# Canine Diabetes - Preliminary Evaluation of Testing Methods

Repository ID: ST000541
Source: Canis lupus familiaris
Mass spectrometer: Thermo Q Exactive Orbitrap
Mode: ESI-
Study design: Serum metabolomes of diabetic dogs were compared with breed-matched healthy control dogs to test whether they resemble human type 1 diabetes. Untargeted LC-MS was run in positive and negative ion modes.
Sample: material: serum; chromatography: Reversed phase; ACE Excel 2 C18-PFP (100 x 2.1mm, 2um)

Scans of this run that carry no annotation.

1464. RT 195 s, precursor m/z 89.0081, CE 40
vs above 70% of base peak | 60.9924

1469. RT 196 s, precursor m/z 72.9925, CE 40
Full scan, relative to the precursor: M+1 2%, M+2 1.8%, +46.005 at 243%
vs above 70% of base peak | 72.9927
w below 10% | 56.2604

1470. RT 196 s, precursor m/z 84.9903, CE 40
vs above 70% of base peak | 57.9927

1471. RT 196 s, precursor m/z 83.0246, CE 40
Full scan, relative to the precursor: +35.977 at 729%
vs above 70% of base peak | 83.0247
w below 10% | 53.0587, 79.0035

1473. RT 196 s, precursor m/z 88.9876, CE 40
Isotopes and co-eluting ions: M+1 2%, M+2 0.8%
vs above 70% of base peak | 60.9924
s 30-70% | 88.9876

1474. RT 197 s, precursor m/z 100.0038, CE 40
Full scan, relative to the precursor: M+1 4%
vs above 70% of base peak | 72.9925
m 10-30% | 100.0037

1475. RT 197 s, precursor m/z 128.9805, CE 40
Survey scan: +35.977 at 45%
vs above 70% of base peak | 88.9876, 110.9699
s 30-70% | 60.9926
m 10-30% | 84.9429, 92.0827

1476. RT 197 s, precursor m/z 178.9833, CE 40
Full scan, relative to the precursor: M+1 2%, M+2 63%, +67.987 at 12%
vs above 70% of base peak | 88.9878
m 10-30% | 60.9925, 134.9682
w below 10% | 59.0132, 90.9977, 134.9885

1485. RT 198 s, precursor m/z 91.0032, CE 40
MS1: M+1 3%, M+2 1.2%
vs above 70% of base peak | 60.9925, 62.9969
s 30-70% | 61.9958
m 10-30% | 72.9926

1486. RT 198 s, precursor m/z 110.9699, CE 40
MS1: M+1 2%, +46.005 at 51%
vs above 70% of base peak | 92.0836
s 30-70% | 54.4279, 65.9980, 110.9701

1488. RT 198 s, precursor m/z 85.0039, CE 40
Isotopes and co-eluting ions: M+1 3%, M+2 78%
vs above 70% of base peak | 85.0039
w below 10% | 57.9928

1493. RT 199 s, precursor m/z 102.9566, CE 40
vs above 70% of base peak | 59.0133
m 10-30% | 57.0338
w below 10% | 74.9614, 75.0082

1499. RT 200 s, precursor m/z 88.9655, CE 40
vs above 70% of base peak | 60.9924

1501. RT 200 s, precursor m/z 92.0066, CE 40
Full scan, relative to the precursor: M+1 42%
vs above 70% of base peak | 62.9967, 65.0138
s 30-70% | 60.9926
m 10-30% | 72.9925

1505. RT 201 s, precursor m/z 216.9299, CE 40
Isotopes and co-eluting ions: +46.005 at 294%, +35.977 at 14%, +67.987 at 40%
vs above 70% of base peak | 90.9709, 144.9453
w below 10% | 65.9442, 88.9877, 122.8923

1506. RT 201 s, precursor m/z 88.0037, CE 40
vs above 70% of base peak | 60.9924
w below 10% | 50.6927, 54.5908, 59.1812, 69.2878, 80.4985, 82.7640

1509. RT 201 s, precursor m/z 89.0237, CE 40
vs above 70% of base peak | 60.9924

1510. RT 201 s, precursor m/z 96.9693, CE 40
vs above 70% of base peak | 78.9585
m 10-30% | 96.9692

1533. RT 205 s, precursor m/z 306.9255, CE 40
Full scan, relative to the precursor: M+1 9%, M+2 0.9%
vs above 70% of base peak | 144.9456
m 10-30% | 90.9710, 216.9306

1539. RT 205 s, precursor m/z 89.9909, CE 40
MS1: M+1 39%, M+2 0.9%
vs above 70% of base peak | 60.9924
w below 10% | 61.9958, 89.9912

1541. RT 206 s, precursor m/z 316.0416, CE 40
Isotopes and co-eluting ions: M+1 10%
vs above 70% of base peak | 180.0671
s 30-70% | 163.0401, 202.0490
m 10-30% | 92.0812, 92.0857, 119.0508, 248.0537

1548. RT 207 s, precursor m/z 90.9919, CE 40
vs above 70% of base peak | 60.9924, 61.9961, 62.9966, 90.9921
s 30-70% | 72.9926

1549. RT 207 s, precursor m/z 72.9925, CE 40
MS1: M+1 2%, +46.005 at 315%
vs above 70% of base peak | 72.9927
w below 10% | 50.3593, 67.8826, 71.4869

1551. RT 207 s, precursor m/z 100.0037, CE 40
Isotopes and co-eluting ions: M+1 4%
vs above 70% of base peak | 72.9925
m 10-30% | 100.0037

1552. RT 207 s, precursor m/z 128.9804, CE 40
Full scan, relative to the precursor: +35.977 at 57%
vs above 70% of base peak | 88.9874, 110.9699
s 30-70% | 60.9924
m 10-30% | 55.9923, 61.9879

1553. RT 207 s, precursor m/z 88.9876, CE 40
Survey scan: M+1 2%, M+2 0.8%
vs above 70% of base peak | 60.9924
s 30-70% | 88.9876

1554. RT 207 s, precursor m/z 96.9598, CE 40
vs above 70% of base peak | 78.9585
s 30-70% | 96.9599

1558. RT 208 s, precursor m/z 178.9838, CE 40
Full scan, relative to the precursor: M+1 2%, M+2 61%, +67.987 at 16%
vs above 70% of base peak | 88.9876
m 10-30% | 60.9924, 134.9678
w below 10% | 90.9977, 96.9885, 134.9879

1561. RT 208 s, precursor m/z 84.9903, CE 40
vs above 70% of base peak | 57.9927
m 10-30% | 78.0641

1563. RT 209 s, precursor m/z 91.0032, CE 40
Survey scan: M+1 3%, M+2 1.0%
vs above 70% of base peak | 60.9925, 62.9968
m 10-30% | 61.9961, 72.9928

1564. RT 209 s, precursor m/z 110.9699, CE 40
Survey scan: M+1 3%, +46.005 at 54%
vs above 70% of base peak | 92.0825, 92.0874, 110.9699
s 30-70% | 69.9831

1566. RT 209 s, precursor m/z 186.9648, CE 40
vs above 70% of base peak | 88.9875
m 10-30% | 60.9925
w below 10% | 56.9763, 58.9784, 96.9608

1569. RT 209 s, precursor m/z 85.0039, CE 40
vs above 70% of base peak | 85.0039
w below 10% | 57.9927, 68.9567

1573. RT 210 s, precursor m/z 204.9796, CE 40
vs above 70% of base peak | 88.9878
m 10-30% | 61.0096, 125.0251, 132.9951
w below 10% | 60.9924, 116.9777, 125.8739, 160.9660

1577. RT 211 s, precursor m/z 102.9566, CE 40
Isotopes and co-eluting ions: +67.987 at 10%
vs above 70% of base peak | 59.0132
w below 10% | 50.0786, 57.0340, 68.9314

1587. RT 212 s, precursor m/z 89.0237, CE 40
vs above 70% of base peak | 60.9925

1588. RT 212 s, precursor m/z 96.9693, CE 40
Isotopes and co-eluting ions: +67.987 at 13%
vs above 70% of base peak | 78.9585
m 10-30% | 96.9692

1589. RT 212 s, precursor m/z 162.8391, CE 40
vs above 70% of base peak | 118.9929, 162.8391
m 10-30% | 72.9926, 92.0827, 95.9941, 118.9181

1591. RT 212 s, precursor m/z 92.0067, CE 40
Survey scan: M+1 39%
vs above 70% of base peak | 62.9968, 65.0140
s 30-70% | 60.9924, 72.9928
w below 10% | 66.0980

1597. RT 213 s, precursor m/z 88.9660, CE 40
vs above 70% of base peak | 60.9924

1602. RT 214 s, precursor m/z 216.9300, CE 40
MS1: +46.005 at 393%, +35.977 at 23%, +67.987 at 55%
vs above 70% of base peak | 144.9458
s 30-70% | 90.9713
m 10-30% | 88.9879
w below 10% | 78.9591

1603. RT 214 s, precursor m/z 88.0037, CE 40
vs above 70% of base peak | 60.9925
w below 10% | 52.9054, 66.2607, 72.6600, 83.0848

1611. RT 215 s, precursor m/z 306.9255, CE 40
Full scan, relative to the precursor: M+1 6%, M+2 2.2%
vs above 70% of base peak | 144.9456
s 30-70% | 90.9711
m 10-30% | 216.9305

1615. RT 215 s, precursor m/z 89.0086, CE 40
vs above 70% of base peak | 60.9925

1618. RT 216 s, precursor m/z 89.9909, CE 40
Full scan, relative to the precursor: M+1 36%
vs above 70% of base peak | 60.9924
w below 10% | 61.9958, 89.9911

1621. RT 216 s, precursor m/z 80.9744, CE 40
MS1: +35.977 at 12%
vs above 70% of base peak | 61.7303, 67.1640, 70.3158

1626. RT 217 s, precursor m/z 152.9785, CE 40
vs above 70% of base peak | 108.9890
s 30-70% | 64.9985
m 10-30% | 98.9842, 108.9690
w below 10% | 92.0832

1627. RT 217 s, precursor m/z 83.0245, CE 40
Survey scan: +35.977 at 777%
vs above 70% of base peak | 82.9536, 83.0246

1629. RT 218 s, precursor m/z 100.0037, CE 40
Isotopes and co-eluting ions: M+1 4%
vs above 70% of base peak | 72.9925
m 10-30% | 100.0037

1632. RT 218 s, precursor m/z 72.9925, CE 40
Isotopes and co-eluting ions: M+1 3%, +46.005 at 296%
vs above 70% of base peak | 72.9926
w below 10% | 56.5471, 61.2100, 61.9077, 68.5312

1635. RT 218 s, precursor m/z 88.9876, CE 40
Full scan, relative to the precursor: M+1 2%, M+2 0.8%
vs above 70% of base peak | 60.9924
s 30-70% | 88.9876
